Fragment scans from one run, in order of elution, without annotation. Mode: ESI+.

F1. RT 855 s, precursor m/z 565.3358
565.336 100
310.314 19
282.281 19
311.322 6
281.295 6
283.283 5
209.120 5
547.547 3
299.306 3
251.136 3

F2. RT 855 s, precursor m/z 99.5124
97.009 100
88.005 38
78.997 26
89.000 13

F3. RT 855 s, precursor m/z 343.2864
264.271 100
184.075 70
162.208 15
139.074 14
86.059 14
269.128 13
95.014 12
205.048 12
207.860 12
141.096 12

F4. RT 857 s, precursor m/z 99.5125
97.010 100
88.005 47
99.514 25
98.007 8

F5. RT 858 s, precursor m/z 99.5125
97.012 100
98.010 30
97.061 6

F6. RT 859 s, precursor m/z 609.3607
609.359 100
607.404 3
185.043 3
606.487 3
607.328 3
551.341 2
310.311 2
565.569 2
266.987 2
606.402 2

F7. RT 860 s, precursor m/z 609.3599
609.360 100
123.044 3
325.172 3
607.330 2
206.108 2
225.110 2
359.145 2
189.128 2
600.310 2
230.037 2

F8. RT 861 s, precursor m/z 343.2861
264.269 100
184.075 41
267.029 22
127.079 19
341.066 18
238.875 17
166.062 16
307.286 16
137.059 16
280.910 16

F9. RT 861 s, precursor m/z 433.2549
433.258 100
431.325 13
209.081 12
184.073 11
431.232 9
147.117 9
109.100 8
152.024 8
155.007 8
426.299 8

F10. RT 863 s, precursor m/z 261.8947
261.892 100
245.876 91
208.874 62
194.863 61
253.912 56
260.193 56
184.111 55
165.081 53
239.996 53
243.888 52

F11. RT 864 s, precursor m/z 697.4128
184.073 100
697.416 50
124.999 13

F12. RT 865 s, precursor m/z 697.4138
184.073 100
697.411 53
124.999 11

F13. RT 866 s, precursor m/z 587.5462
587.543 100
271.119 13
585.271 11
121.025 10
233.179 10
585.308 10
150.106 9
456.230 9
530.302 8
181.053 8

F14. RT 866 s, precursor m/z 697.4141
184.073 100
697.414 57
125.000 10

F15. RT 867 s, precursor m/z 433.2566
433.256 100
431.342 10
271.113 10
184.131 7
357.249 6
166.095 6
166.026 6
87.053 6
207.936 6
373.270 6

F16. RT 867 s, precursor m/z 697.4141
184.074 100
697.414 43
125.000 8

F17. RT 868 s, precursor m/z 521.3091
521.310 100
299.063 13
518.347 5
225.044 4
260.084 4
344.988 4
315.076 3
271.156 3
381.111 3
461.234 3

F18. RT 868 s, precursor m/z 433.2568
433.258 100
184.074 21
97.064 16
430.371 12
154.093 12
121.100 11
165.103 11
185.018 10
431.249 10
303.864 10

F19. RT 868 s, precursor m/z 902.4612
902.463 100
305.978 73
184.073 32
104.108 30
306.983 27
222.904 18
303.986 17
206.906 16
726.585 16
554.492 15

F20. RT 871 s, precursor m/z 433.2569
433.258 100
431.374 17
180.014 8
218.062 8
86.100 7
431.105 7
185.079 7
300.310 6
212.098 6
360.158 6

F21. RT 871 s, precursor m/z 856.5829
184.073 100
856.589 77
146.981 67
619.476 33
86.100 20
673.529 19
802.538 19
854.558 18
744.445 15
803.533 15

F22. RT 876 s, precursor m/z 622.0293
622.032 100
282.284 20
619.386 10
537.532 7
329.963 7
539.997 5
267.946 5
203.990 5
290.937 5
475.999 4

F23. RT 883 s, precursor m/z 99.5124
97.010 100
88.004 61
98.007 19
89.002 14
78.999 10
83.996 6

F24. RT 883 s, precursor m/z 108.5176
97.009 100
88.005 52
106.014 50
98.014 24
78.999 17
75.946 16
105.017 15
93.953 11
79.054 10
105.988 10

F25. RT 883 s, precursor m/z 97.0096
97.010 100
88.004 76
78.933 12

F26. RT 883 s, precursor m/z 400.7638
184.074 100
389.256 72
380.251 41
389.757 30
390.255 25
371.245 25
294.160 20
381.251 16
390.756 14
380.753 13

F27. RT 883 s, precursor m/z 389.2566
184.073 100
252.855 25
321.003 21
371.258 21
131.866 18
334.167 18
238.990 17
264.265 17
268.105 17
380.251 17

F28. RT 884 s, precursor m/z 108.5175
97.011 100
88.003 97
98.013 83
106.015 71
96.012 13
89.002 12
107.016 9
87.003 7
88.942 6
101.949 5

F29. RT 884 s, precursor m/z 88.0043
88.004 100
78.999 36
79.998 25
83.997 19
76.934 10
77.941 7

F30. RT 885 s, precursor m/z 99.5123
97.010 100
88.004 59
98.007 22
89.002 15
78.999 13

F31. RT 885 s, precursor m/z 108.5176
97.009 100
98.012 91
106.016 71
88.004 38
96.010 29
87.009 26
107.016 20
86.007 16
80.940 12
102.958 11

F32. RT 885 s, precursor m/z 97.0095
97.010 100
88.005 77
80.000 25
88.981 18
85.008 15
89.991 15
88.082 14
82.052 11

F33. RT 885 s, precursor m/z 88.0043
88.005 100
78.985 38

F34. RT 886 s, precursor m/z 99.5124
97.010 100
88.004 49
98.008 21
78.999 14
89.003 11

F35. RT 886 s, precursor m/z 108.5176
98.014 100
96.009 54
77.999 30
87.005 30
107.017 28
97.012 27
79.002 17
106.020 9
90.904 8
89.906 7

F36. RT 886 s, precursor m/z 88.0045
84.008 100
76.016 71
88.004 66

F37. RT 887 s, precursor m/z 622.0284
622.028 100
540.009 17
475.990 9
477.996 9
227.926 7
289.950 5
290.923 5
558.006 4
393.967 4
415.974 4

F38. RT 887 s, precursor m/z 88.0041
88.005 100
85.007 81
78.997 74
82.996 68
86.007 66
78.000 56
76.931 55

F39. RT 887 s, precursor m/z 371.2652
371.263 100
136.932 22
162.947 16
258.039 16
362.263 16
362.758 16
180.957 13
198.969 12
230.848 10
358.775 10

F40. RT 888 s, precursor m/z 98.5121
87.004 100
96.009 85
97.010 41
88.005 27
77.999 18
82.997 7
77.002 4

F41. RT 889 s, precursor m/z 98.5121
87.004 100
96.009 79
77.999 17
97.010 12
88.004 10

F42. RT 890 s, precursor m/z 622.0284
622.030 100
540.008 11
227.924 4
477.986 4
393.968 4
210.919 3
558.009 3
245.940 3
274.933 3
250.935 3

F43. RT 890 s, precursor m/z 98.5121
87.004 100
96.010 71
77.999 17
97.010 11
88.005 4
82.997 4
86.006 4

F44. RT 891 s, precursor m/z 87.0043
87.003 100
82.995 54
77.002 45
78.000 27
76.989 26
78.997 26
84.014 22
85.101 14

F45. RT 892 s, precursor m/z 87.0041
87.004 100
77.999 42
85.022 23

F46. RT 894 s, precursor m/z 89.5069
87.004 100
77.999 17
82.996 4

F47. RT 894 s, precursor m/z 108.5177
87.004 100
96.009 80
77.999 23
86.007 8
105.014 8
95.012 6
82.997 4

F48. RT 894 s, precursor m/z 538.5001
498.491 100
507.495 77
493.119 24
480.482 21
295.871 18
489.469 17
442.483 17
499.510 16
469.758 16
475.120 16

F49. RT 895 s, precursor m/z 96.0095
86.006 100
87.004 47
96.007 20
94.010 18
77.001 11
83.036 11
90.038 11
76.977 10
82.996 8
81.998 6

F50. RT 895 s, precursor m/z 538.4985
507.499 100
498.495 63
475.114 33
508.003 25
480.478 18
412.682 17
330.819 15
516.502 15
471.485 15
250.941 14

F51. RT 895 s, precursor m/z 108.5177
87.004 100
96.010 60
77.999 21
86.006 9
105.015 8

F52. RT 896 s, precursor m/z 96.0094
86.007 100
87.005 79
78.000 43
96.010 21
93.045 16
93.021 13
93.000 11
82.000 10
92.063 8
85.943 8

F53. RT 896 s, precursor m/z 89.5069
87.004 100
77.999 17

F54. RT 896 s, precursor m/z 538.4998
507.499 100
318.792 32
150.969 31
498.489 31
442.483 31
507.998 29
377.322 22
120.981 22
416.952 22
303.821 22

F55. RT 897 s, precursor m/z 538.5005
509.998 100
516.447 20
480.486 19
526.995 19
519.005 17
273.808 14
510.206 14
510.508 14
410.825 13
513.517 12

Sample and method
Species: Homo sapiens
Mass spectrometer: maXis 4G
Preparation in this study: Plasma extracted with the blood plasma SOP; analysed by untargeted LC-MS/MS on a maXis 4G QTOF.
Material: blood plasma
Clinical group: healthy
Dataset: Nobel twin study blood plasma
